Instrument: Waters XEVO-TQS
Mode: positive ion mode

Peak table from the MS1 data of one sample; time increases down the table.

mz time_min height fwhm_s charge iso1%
445.757 6.12 1.2e7 8 - -
683.362 6.13 1.5e7 134 - -
621.978 6.13 1.4e7 35 - -
622.362 6.13 1.2e7 7 - -
356.713 6.15 1.9e7 213 - -
577.812 6.15 1.2e7 22 - -
798.639 6.17 1.9e7 227 - -
798.895 6.17 1.8e7 215 - -
760.747 6.17 1.7e7 176 - -
144.875 6.17 1.3e7 38 - -
799.663 6.17 1.2e7 33 - -
358.569 6.19 2.3e7 197 - -
356.777 6.19 2.0e7 167 - -
799.215 6.19 1.6e7 208 - -
358.377 6.21 2.0e7 202 - -
489.925 6.21 1.3e7 36 - -
358.697 6.23 2.4e7 186 - -
359.082 6.23 1.9e7 170 - -
686.307 6.23 1.7e7 191 - -
533.837 6.23 1.3e7 14 - -
490.373 6.23 1.3e7 15 - -
144.747 6.23 1.2e7 12 - -
358.505 6.24 2.4e7 203 - -
356.969 6.24 1.8e7 168 - -
356.905 6.24 1.8e7 196 - -
578.452 6.24 1.3e7 20 - -
446.141 6.24 1.2e7 9 - -
621.914 6.24 1.1e7 8 - -
402.227 6.26 1.5e7 86 - -
358.249 6.26 1.4e7 5 - -
145.003 6.26 1.4e7 21 - -
358.313 6.28 1.9e7 188 - -
542.414 6.28 1.5e7 33 - -
798.767 6.32 1.9e7 225 - -
144.939 6.32 1.4e7 37 - -
305.692 6.32 1.3e7 8 - -
446.013 6.32 1.3e7 16 - -
445.949 6.32 1.2e7 9 - -
798.703 6.34 2.0e7 231 - -
798.383 6.34 1.6e7 141 - -
445.885 6.34 1.3e7 7 - -
357.033 6.35 1.9e7 168 - -
761.067 6.35 1.8e7 175 - -
533.901 6.35 1.5e7 49 - -
161.649 6.35 1.3e7 14 - -
542.286 6.35 1.3e7 12 - -
533.837 6.37 1.4e7 26 - -
515.978 6.37 1.3e7 13 - -
757.355 6.41 2.1e7 227 - -
666.208 6.41 1.3e7 26 - -
534.477 6.41 1.2e7 24 - -
269.458 6.43 2.8e7 187 - -
621.914 6.43 1.5e7 21 - -
666.144 6.43 1.3e7 12 - -
609.689 6.43 1.3e7 28 - -
268.306 6.44 2.8e7 273 - -
358.825 6.44 2.3e7 182 - -
622.362 6.44 1.4e7 14 - -
268.498 6.44 1.4e7 17 - -
760.939 6.46 2.0e7 168 - -
761.195 6.46 1.5e7 87 - -
144.811 6.46 1.3e7 34 - -
761.003 6.48 1.7e7 177 - -
489.989 6.48 1.4e7 21 - -
799.791 6.48 1.3e7 24 - -
270.290 6.50 2.1e7 181 - -
760.875 6.50 1.9e7 193 - -
798.447 6.50 1.7e7 240 - -
144.875 6.50 1.3e7 14 - -
799.471 6.54 1.3e7 7 - -
402.291 6.55 1.5e7 90 - -
446.077 6.55 1.3e7 23 - -
710.246 6.55 1.3e7 23 - -
760.683 6.57 1.9e7 215 - -
179.382 6.57 1.7e7 54 - -
339.749 6.57 1.5e7 20 - -
161.649 6.57 1.3e7 8 - -
750.762 6.57 1.3e7 10 - -
760.811 6.59 1.9e7 163 - -
760.619 6.59 1.8e7 221 - -
761.131 6.59 1.6e7 128 - -
686.371 6.59 1.6e7 147 - -
445.949 6.61 1.2e7 9 - -
359.146 6.63 1.5e7 27 - -
751.210 6.63 1.4e7 10 - -
402.355 6.63 1.3e7 17 - -
533.901 6.64 1.7e7 9 - -
339.621 6.64 1.4e7 9 - -
666.336 6.64 1.3e7 16 - -
666.080 6.64 1.2e7 9 - -
446.205 6.70 1.3e7 10 - -
161.584 6.70 1.2e7 15 - -
356.457 6.72 1.5e7 25 - -
622.426 6.74 1.5e7 7 - -
356.649 6.75 1.8e7 176 - -
180.535 6.75 1.4e7 17 - -
686.691 6.77 1.3e7 7 - -
402.163 6.79 1.6e7 111 - -
686.499 6.79 1.4e7 42 - -
178.550 6.81 2.6e7 181 - -
